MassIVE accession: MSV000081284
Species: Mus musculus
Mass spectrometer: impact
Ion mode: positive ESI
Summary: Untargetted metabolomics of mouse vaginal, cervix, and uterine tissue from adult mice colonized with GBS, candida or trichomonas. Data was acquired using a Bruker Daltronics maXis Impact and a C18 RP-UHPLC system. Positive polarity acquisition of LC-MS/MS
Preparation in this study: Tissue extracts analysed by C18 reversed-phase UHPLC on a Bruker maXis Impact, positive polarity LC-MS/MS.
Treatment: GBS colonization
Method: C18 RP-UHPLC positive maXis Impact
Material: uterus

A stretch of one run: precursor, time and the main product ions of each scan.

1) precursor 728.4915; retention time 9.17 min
146.9812 (60)
161.1325 (13)
184.0721 (238)
337.1065 (12)
337.2663 (24)
339.2879 (59)
361.2723 (21)
430.8462 (13)
523.4667 (17)
542.4846 (17)
545.4598 (21)
585.4893 (19)
586.5177 (22)
589.4771 (17)
666.4713 (12)
669.4423 (27)
725.4511 (35)
725.5377 (12)
725.5781 (11)
726.4535 (12)
726.5479 (13)
728.4907 (1000)

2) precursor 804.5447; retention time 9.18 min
86.0951 (47)
146.9814 (226)
184.0719 (1000)
185.0749 (67)
599.4976 (67)
621.4786 (317)
622.4838 (122)
745.4697 (215)
746.4747 (114)
801.5365 (73)
802.0391 (70)
802.5464 (41)
804.5433 (259)

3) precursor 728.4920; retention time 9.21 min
86.0956 (14)
121.0984 (13)
146.9805 (44)
157.1013 (12)
184.0728 (291)
337.2701 (21)
338.2754 (12)
339.2898 (43)
340.2923 (18)
341.2969 (12)
523.4729 (14)
544.4995 (21)
585.4838 (15)
585.5229 (25)
668.4865 (16)
669.4425 (13)
685.4186 (12)
725.4455 (16)
726.4955 (13)
726.5375 (15)
726.7949 (12)
728.4921 (1000)

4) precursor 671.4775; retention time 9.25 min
184.0722 (205)
333.1955 (22)
335.2154 (121)
336.2217 (27)
391.2410 (36)
392.2426 (16)
649.7573 (16)
668.4468 (24)
669.4603 (387)
671.4763 (1000)

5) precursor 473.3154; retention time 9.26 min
249.0642 (168)
305.1271 (574)
306.1336 (65)
339.3172 (86)
361.1427 (44)
361.1916 (1000)
362.1894 (267)
417.2509 (221)
418.2547 (77)
471.3578 (41)
473.3191 (74)

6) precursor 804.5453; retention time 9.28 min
86.0951 (76)
146.9805 (408)
184.0720 (1000)
185.0744 (64)
599.4962 (82)
600.4984 (51)
621.4774 (481)
622.4815 (202)
623.4854 (55)
625.5073 (59)
745.4683 (381)
746.4710 (192)
747.4771 (51)
749.4957 (47)
801.5373 (172)
802.0392 (140)
802.5428 (83)
804.5410 (606)

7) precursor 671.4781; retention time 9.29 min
184.0718 (132)
333.2031 (48)
335.2188 (53)
668.4457 (47)
668.7714 (36)
669.0967 (59)
669.4600 (767)
671.4769 (1000)

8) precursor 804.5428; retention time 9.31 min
86.0960 (65)
146.9804 (416)
184.0717 (1000)
185.0746 (64)
599.4963 (112)
600.4959 (45)
621.4781 (556)
622.4827 (225)
623.4854 (51)
625.5064 (64)
745.4692 (429)
746.4711 (227)
747.4746 (46)
801.5381 (87)
802.0377 (65)
802.5384 (41)
804.5423 (588)

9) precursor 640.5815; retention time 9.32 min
255.2294 (282)
256.2336 (52)
283.2606 (1000)
284.2652 (208)
311.2912 (221)
312.2941 (55)
640.5811 (333)

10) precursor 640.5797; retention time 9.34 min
255.2290 (274)
256.2324 (94)
283.2603 (1000)
284.2647 (193)
311.2910 (286)
312.2932 (63)
620.4067 (44)
640.5782 (326)

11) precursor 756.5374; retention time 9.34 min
146.9806 (126)
184.0715 (1000)
754.5273 (53)
756.5374 (80)

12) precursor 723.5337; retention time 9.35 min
86.0949 (88)
146.9795 (351)
148.9964 (78)
184.0713 (807)
279.2626 (58)
337.2696 (118)
339.2861 (173)
339.3225 (56)
359.2542 (109)
361.2711 (67)
362.2734 (106)
364.2554 (78)
540.4684 (858)
541.4673 (309)
664.4579 (1000)
665.4620 (312)
666.4662 (104)
698.4615 (60)
698.7767 (100)
720.5808 (70)
721.4840 (110)
723.5327 (497)

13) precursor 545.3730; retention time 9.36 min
199.1673 (44)
205.0815 (175)
311.2917 (48)
341.2980 (43)
545.3749 (1000)

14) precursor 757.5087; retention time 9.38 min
146.9801 (106)
184.0712 (1000)
185.0742 (54)
697.4654 (44)
757.5092 (227)

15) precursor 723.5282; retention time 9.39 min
86.0959 (57)
146.9807 (312)
148.9961 (44)
184.0707 (500)
185.0760 (61)
337.2665 (64)
339.2863 (102)
359.2476 (42)
361.2673 (65)
540.4672 (1000)
541.4692 (243)
542.4749 (98)
664.4564 (692)
665.3785 (40)
665.4605 (273)
666.4648 (103)
720.4939 (68)
721.4748 (183)
723.5304 (401)

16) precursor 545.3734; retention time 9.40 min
205.0819 (129)
311.2901 (44)
543.3901 (39)
543.4470 (29)
545.3724 (1000)

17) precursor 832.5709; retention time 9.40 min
86.0955 (165)
146.9797 (900)
164.9901 (119)
184.0713 (752)
207.9948 (99)
341.3024 (77)
625.5047 (97)
627.5216 (89)
647.4918 (457)
648.4924 (240)
649.5071 (710)
650.5074 (294)
651.5209 (172)
655.4777 (80)
771.4810 (389)
772.4918 (193)
773.4980 (711)
774.5001 (269)
775.5142 (127)
830.5516 (1000)
831.0580 (397)
832.5679 (909)

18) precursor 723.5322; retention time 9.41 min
86.0950 (72)
146.9801 (408)
184.0711 (608)
185.0748 (83)
279.2650 (75)
311.2968 (72)
337.2687 (60)
339.2835 (90)
339.3173 (64)
361.2701 (48)
500.4729 (110)
518.4918 (51)
540.4683 (1000)
541.4708 (319)
542.4741 (115)
664.4561 (876)
665.4589 (410)
666.4703 (91)
720.5084 (85)
721.4815 (206)
721.5977 (78)
723.5293 (660)

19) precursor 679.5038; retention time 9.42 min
184.0704 (69)
185.0732 (29)
367.2442 (57)
421.2181 (25)
423.2684 (61)
611.4197 (21)
654.0875 (32)
654.4268 (50)
654.7738 (23)
655.4275 (20)
676.4391 (24)
677.3903 (38)
677.4546 (229)
679.5011 (1000)

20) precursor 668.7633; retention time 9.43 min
283.2595 (172)
311.2925 (247)
333.1971 (185)
335.2163 (1000)
336.2193 (130)
337.2679 (144)
391.2395 (368)
666.5523 (99)
668.7670 (989)

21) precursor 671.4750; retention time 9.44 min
184.0717 (12)
333.1992 (11)
335.2159 (99)
336.2158 (23)
337.2728 (12)
338.2720 (11)
389.2227 (6)
391.2420 (55)
392.2388 (11)
668.4480 (39)
668.6853 (7)
668.7668 (72)
669.0994 (105)
669.4457 (107)
669.5276 (6)
669.7731 (25)
671.4755 (1000)

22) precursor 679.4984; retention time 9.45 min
184.0721 (114)
367.2413 (61)
423.2654 (48)
654.0958 (85)
654.4119 (42)
654.7756 (58)
676.3887 (33)
676.4646 (33)
677.3725 (42)
677.4490 (253)
679.5020 (1000)

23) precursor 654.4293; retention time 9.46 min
226.9490 (89)
269.2419 (82)
283.2598 (223)
297.2770 (89)
311.2938 (167)
654.4247 (1000)

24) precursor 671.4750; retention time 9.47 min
156.1350 (6)
184.0726 (12)
333.1974 (8)
335.2153 (130)
336.2167 (21)
337.2697 (10)
391.2372 (28)
392.2415 (8)
557.3688 (11)
668.4479 (19)
668.7657 (48)
669.0995 (57)
669.4473 (65)
669.7618 (16)
671.4741 (1000)

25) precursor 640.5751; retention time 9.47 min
255.2280 (290)
256.2317 (59)
283.2020 (43)
283.2589 (1000)
284.2633 (238)
311.2904 (302)
312.2949 (80)
640.5781 (383)

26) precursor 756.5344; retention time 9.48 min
146.9800 (128)
184.0711 (1000)
571.4633 (42)
695.4498 (55)
697.4675 (48)
754.5254 (69)
756.5393 (79)

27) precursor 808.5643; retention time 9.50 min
146.9801 (111)
184.0709 (1000)
185.0740 (52)
622.4775 (59)
746.4689 (45)
805.5430 (68)
806.5461 (47)
808.5601 (118)

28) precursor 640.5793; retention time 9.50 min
255.2293 (269)
256.2271 (44)
283.2596 (1000)
284.2622 (183)
311.2896 (302)
312.2910 (58)
640.5754 (319)

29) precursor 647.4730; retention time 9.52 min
226.9503 (15)
313.2701 (11)
333.1969 (14)
334.1976 (13)
335.2134 (113)
336.2159 (38)
389.2246 (12)
391.2448 (41)
392.2404 (14)
624.7321 (22)
625.0714 (11)
625.3977 (11)
625.7565 (13)
644.4481 (77)
645.3787 (27)
645.4594 (157)
647.4744 (1000)

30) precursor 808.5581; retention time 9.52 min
146.9801 (107)
184.0710 (1000)
185.0730 (53)
622.4783 (58)
746.4675 (40)
805.5438 (59)
808.5526 (185)
